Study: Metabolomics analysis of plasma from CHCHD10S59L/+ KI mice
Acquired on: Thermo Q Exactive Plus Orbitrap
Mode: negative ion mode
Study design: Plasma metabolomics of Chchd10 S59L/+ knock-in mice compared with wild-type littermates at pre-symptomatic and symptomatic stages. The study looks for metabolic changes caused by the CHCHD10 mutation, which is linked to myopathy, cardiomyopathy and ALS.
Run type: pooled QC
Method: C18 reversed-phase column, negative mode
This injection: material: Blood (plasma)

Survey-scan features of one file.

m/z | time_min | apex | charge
114.030 | 0.86 | 7.6e5 | -
346.988 | 0.86 | 7.6e5 | -
280.104 | 0.86 | 7.2e5 | -
309.032 | 0.86 | 6.5e5 | -
387.115 | 0.86 | 5.8e5 | -
307.085 | 0.86 | 5.8e5 | -
139.984 | 0.86 | 5.2e5 | -
169.985 | 0.86 | 5.0e5 | -
311.927 | 0.86 | 4.7e5 | -
323.979 | 0.86 | 4.5e5 | -
102.055 | 0.86 | 3.5e5 | -
215.991 | 0.86 | 3.5e5 | -
357.933 | 0.86 | 3.0e5 | -
253.948 | 0.86 | 3.0e5 | -
244.963 | 0.86 | 2.9e5 | -
148.024 | 0.86 | 2.9e5 | -
186.938 | 0.86 | 2.1e5 | -
318.009 | 0.86 | 2.0e5 | -
182.063 | 0.86 | 1.8e5 | -
266.088 | 0.86 | 1.7e5 | -
289.945 | 0.86 | 1.1e6 | -
250.021 | 0.86 | 7.4e5 | -
339.141 | 0.86 | 6.1e5 | -
248.919 | 0.86 | 4.5e5 | -
308.099 | 0.86 | 4.4e5 | -
350.012 | 0.86 | 4.3e5 | -
279.027 | 0.86 | 4.0e5 | -
360.996 | 0.86 | 2.9e5 | -
303.024 | 0.86 | 2.9e5 | -
187.108 | 0.86 | 2.8e5 | -
360.958 | 0.86 | 2.8e5 | -
353.157 | 0.86 | 2.8e5 | -
340.125 | 0.86 | 2.7e5 | -
402.064 | 0.86 | 2.6e5 | -
296.992 | 0.86 | 2.4e5 | -
141.018 | 0.86 | 2.4e5 | -
363.941 | 0.86 | 2.2e5 | -
261.979 | 0.86 | 2.1e5 | -
305.075 | 0.86 | 2.1e5 | -
292.970 | 0.86 | 1.7e5 | -
454.035 | 0.86 | 1.7e5 | -
287.050 | 0.87 | 7.9e5 | -
232.944 | 0.87 | 7.9e5 | -
91.002 | 0.87 | 7.2e5 | -
317.979 | 0.87 | 7.2e5 | -
68.994 | 0.87 | 7.0e5 | -
295.953 | 0.87 | 5.8e5 | -
114.018 | 0.87 | 4.4e5 | -
182.056 | 0.87 | 4.4e5 | -
341.959 | 0.87 | 3.9e5 | -
470.010 | 0.87 | 3.0e5 | -
278.093 | 0.87 | 2.8e5 | -
89.034 | 0.87 | 2.8e5 | -
344.983 | 0.87 | 2.7e5 | -
136.006 | 0.87 | 2.4e5 | -
141.066 | 0.87 | 2.2e5 | -
190.072 | 0.87 | 2.2e5 | -
336.142 | 0.87 | 2.1e5 | -
305.919 | 0.87 | 1.5e5 | -
175.047 | 0.87 | 1.1e6 | -
424.032 | 0.87 | 9.3e5 | 1
196.072 | 0.87 | 8.8e5 | -
271.068 | 0.87 | 8.2e5 | -
188.103 | 0.87 | 5.8e5 | -
345.021 | 0.87 | 4.9e5 | -
393.930 | 0.87 | 4.4e5 | -
409.904 | 0.87 | 4.1e5 | -
306.898 | 0.87 | 3.4e5 | -
145.097 | 0.87 | 3.1e5 | -
484.965 | 0.87 | 2.7e5 | -
133.026 | 0.87 | 2.4e5 | -
258.085 | 0.87 | 2.2e5 | -
169.061 | 0.87 | 2.0e5 | -
180.033 | 0.87 | 2.0e5 | -
300.890 | 0.88 | 9.3e5 | -
243.966 | 0.88 | 8.9e5 | -
371.948 | 0.88 | 7.2e5 | -
282.919 | 0.88 | 7.0e5 | -
387.922 | 0.88 | 6.3e5 | -
267.963 | 0.88 | 6.1e5 | -
402.878 | 0.88 | 4.4e5 | -
404.875 | 0.88 | 3.9e5 | -
162.040 | 0.88 | 3.6e5 | -
368.878 | 0.88 | 3.6e5 | -
265.021 | 0.88 | 3.4e5 | -
312.995 | 0.88 | 3.0e5 | -
267.073 | 0.88 | 3.0e5 | -
163.017 | 0.88 | 3.0e5 | -
319.055 | 0.88 | 2.9e5 | -
494.803 | 0.88 | 2.6e5 | -
447.063 | 0.88 | 2.5e5 | -
531.990 | 0.88 | 2.3e5 | -
355.076 | 0.88 | 1.9e5 | -
201.051 | 0.88 | 1.7e5 | -
478.829 | 0.88 | 1.7e5 | -
316.864 | 0.88 | 1.6e5 | -
100.925 | 0.88 | 1.6e5 | -
255.014 | 0.88 | 1.1e6 | -
274.105 | 0.88 | 1.1e6 | -
132.922 | 0.88 | 9.2e5 | -
412.966 | 0.88 | 9.2e5 | -
592.780 | 0.88 | 5.6e5 | -
285.096 | 0.88 | 5.6e5 | -
103.002 | 0.88 | 5.1e5 | -
318.877 | 0.88 | 4.3e5 | -
185.056 | 0.88 | 4.1e5 | -
507.881 | 0.88 | 3.5e5 | -
405.092 | 0.88 | 3.4e5 | -
61.987 | 0.88 | 3.2e5 | -
133.025 | 0.88 | 3.1e5 | -
258.039 | 0.88 | 3.0e5 | -
266.906 | 0.88 | 2.9e5 | -
576.806 | 0.88 | 2.7e5 | -
368.060 | 0.88 | 2.7e5 | -
334.851 | 0.88 | 2.5e5 | -
420.849 | 0.88 | 2.5e5 | -
491.908 | 0.88 | 2.4e5 | -
313.020 | 0.88 | 2.2e5 | -
354.860 | 0.88 | 2.2e5 | -
192.051 | 0.88 | 2.2e5 | -
353.090 | 0.88 | 1.1e6 | -
176.056 | 0.88 | 1.1e6 | -
223.046 | 0.88 | 1.0e6 | -
381.085 | 0.88 | 9.3e5 | -
169.954 | 0.88 | 9.2e5 | -
324.094 | 0.88 | 9.0e5 | -
570.798 | 0.88 | 8.7e5 | -
221.984 | 0.88 | 7.7e5 | -
380.006 | 0.88 | 7.4e5 | -
163.024 | 0.88 | 7.4e5 | -
382.104 | 0.88 | 6.5e5 | -
113.925 | 0.88 | 6.2e5 | -
443.812 | 0.88 | 5.8e5 | -
231.062 | 0.88 | 5.1e5 | -
652.800 | 0.88 | 5.0e5 | -
368.836 | 0.88 | 5.0e5 | -
349.966 | 0.88 | 5.0e5 | -
500.855 | 0.88 | 4.7e5 | -
668.775 | 0.88 | 4.6e5 | -
377.006 | 0.88 | 4.0e5 | -
301.045 | 0.88 | 3.9e5 | -
380.089 | 0.88 | 3.9e5 | -
608.754 | 0.88 | 3.8e5 | -
690.757 | 0.88 | 3.7e5 | -
175.024 | 0.88 | 3.5e5 | -
586.772 | 0.88 | 3.5e5 | -
339.074 | 0.88 | 3.4e5 | -
523.059 | 0.88 | 3.4e5 | -
234.900 | 0.88 | 3.3e5 | -
352.094 | 0.88 | 2.9e5 | -
236.887 | 0.88 | 2.9e5 | -
341.944 | 0.88 | 2.8e5 | -
532.925 | 0.88 | 2.8e5 | -
674.782 | 0.88 | 2.8e5 | -
100.932 | 0.88 | 2.7e5 | -
452.050 | 0.88 | 2.4e5 | -
351.074 | 0.88 | 1.8e5 | -
532.842 | 0.89 | 1.1e6 | -
548.816 | 0.89 | 8.7e5 | -
554.824 | 0.89 | 7.1e5 | -
383.967 | 0.89 | 7.1e5 | -
191.019 | 0.89 | 6.5e5 | -
179.019 | 0.89 | 6.4e5 | -
365.922 | 0.89 | 6.2e5 | -
231.955 | 0.89 | 6.1e5 | -
357.000 | 0.89 | 5.9e5 | -
237.025 | 0.89 | 5.7e5 | -
397.080 | 0.89 | 5.5e5 | -
102.956 | 0.89 | 5.3e5 | -
294.977 | 0.89 | 4.9e5 | -
296.895 | 0.89 | 4.5e5 | -
488.795 | 0.89 | 4.4e5 | -
440.027 | 0.89 | 4.2e5 | -
242.960 | 0.89 | 3.7e5 | -
466.813 | 0.89 | 3.2e5 | -
399.096 | 0.89 | 3.1e5 | -
332.878 | 0.89 | 2.8e5 | -
178.940 | 0.89 | 2.7e5 | -
218.932 | 0.89 | 2.5e5 | -
335.979 | 0.89 | 2.2e5 | -
410.017 | 0.89 | 1.6e5 | -
190.965 | 0.89 | 1.5e5 | -
410.820 | 0.89 | 5.9e5 | -
331.055 | 0.89 | 5.1e5 | -
261.806 | 0.89 | 4.8e5 | -
394.846 | 0.89 | 4.7e5 | -
321.809 | 0.89 | 4.5e5 | -
254.989 | 0.89 | 4.4e5 | -
350.817 | 0.89 | 3.8e5 | -
289.034 | 0.89 | 3.5e5 | -
256.060 | 0.89 | 3.3e5 | -
334.992 | 0.89 | 3.3e5 | -
316.854 | 0.89 | 3.2e5 | -
193.013 | 0.89 | 2.6e5 | -
378.982 | 0.89 | 2.5e5 | -
268.984 | 0.89 | 2.3e5 | -
403.896 | 0.89 | 1.9e5 | -
396.001 | 0.89 | 1.6e5 | -
303.921 | 0.90 | 1.1e6 | -
172.898 | 0.90 | 9.8e5 | -
